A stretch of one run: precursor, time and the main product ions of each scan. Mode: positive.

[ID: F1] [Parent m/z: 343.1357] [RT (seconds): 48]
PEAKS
105.032(619)
137.098(66)
157.078(74)
163.073(999)
163.102(63)
164.076(146)
209.071(61)
211.094(63)
225.005(72)
233.965(72)
237.984(61)
263.150(66)
300.060(74)
301.153(80)

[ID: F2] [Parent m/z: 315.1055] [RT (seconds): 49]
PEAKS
105.032(410)
130.980(67)
139.142(62)
146.058(70)
149.058(999)
150.062(108)
157.080(93)
175.979(65)
177.090(111)
250.146(62)
255.088(65)
284.088(65)
302.068(75)
313.157(178)

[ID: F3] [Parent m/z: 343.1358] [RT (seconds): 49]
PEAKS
105.031(684)
106.036(77)
113.058(86)
117.065(59)
121.098(62)
163.073(999)
164.077(202)
179.060(56)
197.962(56)
211.097(59)
229.031(68)
258.875(74)
286.066(71)
307.187(65)

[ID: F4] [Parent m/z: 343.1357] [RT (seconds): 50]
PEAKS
105.032(329)
106.038(32)
123.042(27)
123.959(33)
149.062(27)
163.073(999)
164.077(183)
165.078(70)
167.067(33)
211.088(48)
260.069(37)
295.070(34)
307.144(34)
341.268(38)

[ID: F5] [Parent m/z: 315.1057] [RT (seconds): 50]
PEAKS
105.032(347)
106.033(92)
125.126(52)
125.971(52)
135.004(57)
149.058(999)
150.061(183)
167.067(69)
177.090(102)
178.100(52)
238.039(57)
254.926(59)
313.005(57)
313.159(84)

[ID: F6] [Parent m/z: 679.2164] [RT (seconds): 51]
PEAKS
219.001(39)
241.005(45)
324.022(45)
337.103(570)
338.106(92)
342.424(43)
360.964(39)
365.133(999)
366.137(199)
367.128(60)
367.189(39)
429.080(43)
465.155(45)
626.085(39)

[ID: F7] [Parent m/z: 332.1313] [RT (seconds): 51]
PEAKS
105.032(208)
138.985(27)
145.046(28)
149.058(999)
150.060(137)
151.040(29)
151.091(35)
168.068(29)
184.134(29)
189.068(29)
234.972(31)
277.002(32)
281.137(31)
312.052(28)

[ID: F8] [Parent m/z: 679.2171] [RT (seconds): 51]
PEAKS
163.075(38)
287.972(36)
329.112(32)
337.102(617)
338.105(68)
339.108(32)
365.134(999)
365.207(35)
366.136(259)
367.138(38)
427.269(36)
496.527(33)
556.001(38)
579.095(36)

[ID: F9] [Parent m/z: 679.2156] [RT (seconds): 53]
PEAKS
205.049(43)
251.970(39)
261.112(39)
272.090(49)
309.060(41)
337.100(534)
338.105(165)
339.117(49)
365.133(999)
365.674(47)
366.136(301)
509.049(41)
537.513(45)
592.026(45)

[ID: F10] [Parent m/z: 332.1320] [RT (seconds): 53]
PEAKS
105.031(283)
106.032(28)
148.924(33)
148.967(28)
149.058(999)
150.062(226)
151.061(30)
207.066(27)
221.035(33)
221.109(28)
226.035(33)
266.005(41)
287.975(30)
292.024(28)

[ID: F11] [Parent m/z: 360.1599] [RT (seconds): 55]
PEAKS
105.032(280)
106.036(28)
163.073(999)
164.076(112)
175.165(37)
181.055(47)
185.112(31)
187.968(38)
191.036(34)
209.042(29)
210.081(35)
235.985(34)
261.099(31)
317.087(43)

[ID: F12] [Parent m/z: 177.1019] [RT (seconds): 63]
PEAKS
95.086(60)
96.885(69)
96.994(57)
97.063(483)
97.956(63)
105.034(126)
117.087(60)
123.078(198)
128.025(75)
139.002(66)
141.089(999)
142.090(114)
144.077(72)
152.023(75)

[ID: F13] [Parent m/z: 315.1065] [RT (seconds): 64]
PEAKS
105.031(309)
130.846(44)
131.048(42)
149.058(999)
149.094(46)
150.060(146)
156.991(42)
158.039(46)
177.120(52)
189.011(44)
201.105(46)
207.129(42)
277.082(46)
313.155(94)

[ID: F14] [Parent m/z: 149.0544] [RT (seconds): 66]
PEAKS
95.083(58)
105.032(231)
106.037(55)
115.073(47)
120.042(77)
128.947(58)
132.000(66)
147.025(52)
149.058(999)

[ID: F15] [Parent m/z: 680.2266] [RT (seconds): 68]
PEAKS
252.040(61)
303.853(49)
304.977(56)
337.103(423)
338.108(230)
339.106(101)
340.935(56)
341.250(59)
365.132(999)
366.135(327)
367.145(89)
462.069(52)
473.055(61)
625.737(49)

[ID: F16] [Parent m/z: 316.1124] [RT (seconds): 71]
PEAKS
105.032(437)
139.011(59)
149.058(999)
150.060(275)
177.089(200)
178.090(62)
203.058(70)
211.057(70)
214.103(65)
251.053(62)
259.076(59)
289.076(65)
293.031(59)
314.177(65)

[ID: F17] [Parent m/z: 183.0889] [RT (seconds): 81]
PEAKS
97.966(681)
113.959(423)
123.043(306)
125.053(411)
133.978(282)
137.072(329)
141.957(999)
149.059(494)
149.096(306)
152.041(270)
165.086(623)
167.108(306)
172.061(341)
181.082(693)

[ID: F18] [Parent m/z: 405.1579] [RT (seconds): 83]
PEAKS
118.085(73)
127.005(93)
173.048(80)
181.050(127)
199.063(185)
217.073(200)
235.079(97)
245.068(999)
246.072(80)
251.045(95)
263.077(297)
265.108(71)
359.173(256)
361.187(93)

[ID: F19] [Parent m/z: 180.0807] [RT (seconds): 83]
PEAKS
125.092(129)
139.963(139)
141.956(263)
143.104(964)
144.106(124)
159.032(134)
164.078(164)
165.081(124)
168.089(154)
169.051(149)
171.083(999)
172.084(179)
173.044(209)
174.046(134)

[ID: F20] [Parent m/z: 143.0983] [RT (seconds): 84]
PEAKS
91.052(56)
95.050(34)
97.100(111)
107.084(549)
108.088(72)
109.038(44)
111.034(37)
113.093(36)
118.044(86)
125.094(999)
126.097(153)
127.051(36)
141.053(36)
141.110(52)

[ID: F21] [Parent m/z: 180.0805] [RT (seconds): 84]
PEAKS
96.992(142)
108.994(179)
109.039(131)
121.098(137)
127.005(142)
141.019(153)
141.956(163)
143.103(731)
155.036(173)
159.026(179)
159.060(131)
159.969(179)
162.077(242)
171.082(999)

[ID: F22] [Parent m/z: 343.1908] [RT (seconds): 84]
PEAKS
105.032(73)
163.073(245)
164.076(21)
183.097(999)
184.100(105)

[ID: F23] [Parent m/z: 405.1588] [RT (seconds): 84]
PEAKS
96.994(74)
129.021(88)
159.028(86)
163.067(90)
181.054(185)
199.062(357)
217.073(159)
227.057(74)
236.068(74)
245.067(999)
246.071(76)
263.078(507)
264.074(97)
359.171(338)

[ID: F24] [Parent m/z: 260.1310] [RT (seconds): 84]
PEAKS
107.083(54)
118.041(48)
125.091(54)
127.004(68)
143.104(182)
144.059(75)
144.110(51)
171.083(131)
172.088(46)
180.088(999)
181.053(59)
181.091(69)
199.064(114)
217.071(90)

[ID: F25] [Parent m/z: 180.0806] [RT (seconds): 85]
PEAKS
79.048(170)
95.971(154)
118.042(133)
141.954(292)
143.104(829)
159.085(165)
159.966(133)
165.078(143)
166.057(149)
168.091(154)
171.084(999)
172.089(149)
178.072(143)
178.092(154)

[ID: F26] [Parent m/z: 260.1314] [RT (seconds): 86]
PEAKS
125.095(57)
143.103(179)
144.106(57)
171.084(130)
180.089(999)
181.050(62)
199.062(119)
203.051(43)
218.078(45)
242.021(77)
243.033(91)
245.068(124)
258.162(59)
258.249(51)

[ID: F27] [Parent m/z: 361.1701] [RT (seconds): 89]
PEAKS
105.031(393)
106.034(99)
139.025(51)
141.022(51)
163.074(999)
164.076(238)
165.079(51)
180.088(70)
184.112(51)
243.016(53)
244.012(53)
284.082(49)
333.201(56)
343.230(51)

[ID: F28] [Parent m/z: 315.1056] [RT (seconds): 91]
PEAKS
105.031(260)
106.035(59)
149.058(999)
150.062(80)
151.065(72)
158.081(43)
177.089(240)
183.094(41)
205.194(47)
213.037(45)
233.084(43)
249.028(49)
253.098(43)
297.123(47)

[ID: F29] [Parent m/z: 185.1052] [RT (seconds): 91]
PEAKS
97.967(198)
100.994(80)
109.036(95)
109.100(77)
116.973(88)
123.042(91)
127.033(88)
141.864(102)
141.956(121)
160.967(143)
165.084(117)
174.038(102)
183.098(999)
183.145(80)

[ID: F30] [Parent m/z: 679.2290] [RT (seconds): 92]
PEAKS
188.206(32)
267.057(29)
337.102(384)
338.106(114)
339.110(53)
361.187(28)
365.135(999)
366.137(301)
367.136(63)
368.150(34)
425.217(32)
581.010(29)
603.649(30)
650.688(29)

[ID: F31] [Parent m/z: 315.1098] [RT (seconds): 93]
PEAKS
105.033(307)
106.035(96)
149.058(999)
150.061(239)
156.070(57)
159.971(60)
171.115(70)
173.079(55)
177.089(172)
178.095(62)
220.082(60)
237.877(62)
282.178(65)
313.162(75)

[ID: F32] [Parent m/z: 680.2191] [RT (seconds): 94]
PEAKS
183.101(63)
236.976(68)
256.968(57)
309.924(60)
324.985(71)
337.103(858)
338.105(207)
339.117(60)
341.269(57)
365.134(999)
366.140(163)
575.583(65)
602.526(65)
645.773(60)

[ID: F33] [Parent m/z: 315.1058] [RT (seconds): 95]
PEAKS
95.047(79)
98.025(62)
104.956(55)
105.031(298)
149.057(999)
150.061(165)
153.084(52)
154.935(52)
156.065(52)
177.089(155)
228.063(52)
257.239(64)
295.186(57)
313.160(62)

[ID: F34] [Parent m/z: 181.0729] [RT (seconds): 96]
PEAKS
97.966(999)
113.962(595)
116.027(309)
121.063(571)
123.039(476)
128.054(321)
131.012(309)
137.061(274)
141.954(464)
147.025(285)
148.054(274)
159.968(618)
165.085(678)
179.062(285)

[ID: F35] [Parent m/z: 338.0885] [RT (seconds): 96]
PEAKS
92.054(135)
175.010(141)
179.059(129)
181.081(999)
183.098(329)
184.096(112)
215.064(129)
225.106(135)
227.010(112)
227.883(141)
257.064(135)
257.089(141)
258.075(188)
278.059(123)

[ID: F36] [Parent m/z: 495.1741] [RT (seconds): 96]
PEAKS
143.103(54)
198.957(62)
262.995(60)
332.138(68)
337.104(999)
338.105(326)
339.069(57)
339.104(153)
341.152(57)
342.096(65)
348.777(57)
368.081(62)
372.132(57)
418.130(57)

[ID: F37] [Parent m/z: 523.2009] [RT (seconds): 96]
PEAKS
105.032(75)
177.080(70)
189.047(61)
243.019(72)
307.970(67)
337.105(186)
341.097(70)
365.133(999)
366.139(342)
368.134(61)
371.143(64)
475.091(61)
475.286(75)
498.497(75)

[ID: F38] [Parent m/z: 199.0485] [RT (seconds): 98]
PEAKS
121.028(105)
123.041(114)
125.021(133)
137.058(98)
140.045(999)
141.049(92)
151.047(95)
155.068(472)
162.015(89)
167.051(92)
181.049(178)
181.083(184)
181.119(98)
197.075(127)

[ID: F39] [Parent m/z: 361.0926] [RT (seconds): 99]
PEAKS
105.032(217)
106.032(90)
140.042(73)
141.964(49)
155.065(47)
163.074(999)
164.075(81)
180.050(49)
181.044(56)
199.058(178)
206.086(54)
282.078(54)
333.970(49)
334.090(54)

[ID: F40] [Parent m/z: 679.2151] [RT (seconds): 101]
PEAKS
260.069(61)
269.072(46)
337.103(598)
338.101(136)
365.132(999)
366.138(323)
367.142(61)
382.423(61)
426.115(57)
475.551(50)
511.057(65)
552.089(57)
585.961(57)
591.163(52)

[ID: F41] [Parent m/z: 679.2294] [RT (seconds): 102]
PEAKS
106.036(49)
190.065(49)
299.062(51)
335.243(53)
337.103(531)
338.102(184)
353.112(51)
363.783(51)
365.133(999)
366.137(245)
367.137(63)
391.449(53)
429.463(59)
546.088(53)

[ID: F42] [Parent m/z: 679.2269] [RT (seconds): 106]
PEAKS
130.051(38)
150.056(36)
199.038(47)
337.103(565)
338.106(111)
341.089(36)
363.071(49)
365.133(999)
366.136(137)
367.141(26)
398.252(41)
509.193(47)
531.565(38)

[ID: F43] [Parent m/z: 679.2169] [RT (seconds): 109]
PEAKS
167.069(57)
217.081(62)
337.102(592)
338.101(117)
339.197(52)
365.131(999)
366.139(195)
367.140(78)
391.083(52)
412.058(52)
466.837(55)
499.566(74)
517.129(74)
620.555(55)

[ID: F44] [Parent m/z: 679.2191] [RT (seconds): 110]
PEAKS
145.022(26)
315.006(25)
337.103(425)
338.108(110)
339.118(39)
341.020(24)
365.133(999)
365.188(25)
366.138(192)
367.140(37)
403.303(24)
488.053(24)
560.416(25)
652.028(25)

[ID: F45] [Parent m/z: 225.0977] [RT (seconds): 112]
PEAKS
105.032(387)
109.100(354)
141.958(387)
149.057(693)
149.101(354)
165.096(403)
178.095(371)
179.073(354)
186.956(371)
189.000(371)
196.062(435)
207.097(596)
211.022(387)
223.094(999)

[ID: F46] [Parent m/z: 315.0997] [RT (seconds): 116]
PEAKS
87.072(60)
102.051(55)
105.031(543)
106.036(77)
149.058(999)
150.059(101)
153.087(51)
165.089(60)
175.023(55)
177.090(87)
183.097(92)
191.039(70)
228.246(68)
313.162(157)

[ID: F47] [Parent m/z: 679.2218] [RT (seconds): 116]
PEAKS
151.037(46)
215.931(50)
218.992(46)
291.086(50)
314.173(50)
337.102(328)
338.104(71)
339.111(64)
365.132(999)
366.136(287)
367.137(66)
452.185(46)
457.537(54)
592.152(77)

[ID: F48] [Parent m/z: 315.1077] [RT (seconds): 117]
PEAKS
105.033(302)
123.117(54)
137.098(59)
145.014(59)
149.058(999)
150.062(67)
161.138(57)
165.089(79)
183.096(64)
192.021(59)
227.091(104)
270.149(59)
296.109(57)
313.161(176)

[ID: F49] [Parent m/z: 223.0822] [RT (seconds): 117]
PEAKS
98.960(529)
105.042(490)
108.042(490)
149.093(744)
159.966(588)
161.133(588)
172.113(509)
176.024(490)
197.123(764)
203.046(490)
205.079(607)
206.088(999)
207.096(529)
221.076(627)

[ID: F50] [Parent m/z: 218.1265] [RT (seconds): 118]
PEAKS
99.041(92)
105.032(76)
116.054(51)
123.077(101)
125.058(64)
149.093(62)
155.106(185)
165.087(119)
167.103(88)
172.060(55)
183.099(999)
184.104(290)
185.098(80)
201.108(123)

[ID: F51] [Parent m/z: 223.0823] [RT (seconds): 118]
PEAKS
107.081(333)
111.009(319)
123.047(375)
126.986(333)
167.007(347)
168.110(347)
169.082(472)
177.088(319)
182.986(388)
189.079(388)
203.059(347)
205.085(999)
207.139(846)
221.075(860)

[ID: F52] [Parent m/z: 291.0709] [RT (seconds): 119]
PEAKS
101.059(127)
105.070(78)
123.041(780)
124.044(124)
139.037(999)
147.042(213)
165.051(208)
169.049(122)
201.109(173)
207.063(119)
209.020(81)
249.066(111)
259.055(81)
273.070(108)

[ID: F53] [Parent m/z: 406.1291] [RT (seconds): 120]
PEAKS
104.071(111)
105.024(96)
123.041(204)
139.039(178)
147.040(96)
151.037(355)
163.074(133)
169.030(85)
194.969(89)
209.082(85)
239.092(89)
244.049(100)
303.084(999)
304.089(144)

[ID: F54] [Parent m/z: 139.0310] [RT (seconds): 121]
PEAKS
95.050(246)
95.069(307)
110.030(292)
111.043(999)
112.077(338)
116.029(461)
121.031(338)
121.061(307)
121.083(338)
133.050(323)
137.110(292)

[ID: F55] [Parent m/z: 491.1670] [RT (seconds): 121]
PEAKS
119.049(35)
123.043(233)
139.037(393)
140.038(36)
147.042(77)
161.058(113)
165.053(114)
183.099(44)
189.052(27)
207.065(59)
278.075(30)
291.084(999)
292.087(147)
293.092(59)

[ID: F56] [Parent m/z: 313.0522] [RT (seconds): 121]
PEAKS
105.031(333)
106.038(96)
113.103(79)
139.044(96)
146.067(96)
149.058(999)
150.062(204)
233.126(76)
241.070(86)
244.024(76)
261.061(89)
266.109(109)
273.055(82)
311.143(96)

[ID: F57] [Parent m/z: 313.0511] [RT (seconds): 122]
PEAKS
105.032(260)
106.033(64)
149.059(999)
149.086(70)
153.052(70)
179.065(67)
202.113(79)
205.046(67)
224.886(61)
267.005(67)
275.192(64)
279.124(61)
293.133(70)
311.101(73)

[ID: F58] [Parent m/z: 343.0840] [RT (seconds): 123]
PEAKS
105.032(413)
106.034(67)
123.044(67)
127.038(48)
155.068(62)
163.074(999)
164.077(193)
165.052(45)
181.048(609)
182.052(146)
193.048(59)
199.056(86)
325.088(254)
326.091(63)

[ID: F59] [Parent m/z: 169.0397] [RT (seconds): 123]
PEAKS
105.031(82)
106.083(88)
109.025(283)
111.008(94)
111.045(91)
123.042(119)
123.082(135)
125.059(119)
126.030(223)
141.053(999)
142.057(126)
150.056(97)
155.088(79)
167.067(145)

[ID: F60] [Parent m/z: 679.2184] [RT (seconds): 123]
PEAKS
105.037(52)
209.016(44)
316.999(44)
318.991(48)
337.101(533)
338.105(131)
339.099(60)
339.146(65)
365.133(999)
366.137(241)
367.136(83)
395.017(48)
441.101(52)
594.171(48)

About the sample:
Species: Homo sapiens
Instrument: maXis
Run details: material: skin swab
Dataset: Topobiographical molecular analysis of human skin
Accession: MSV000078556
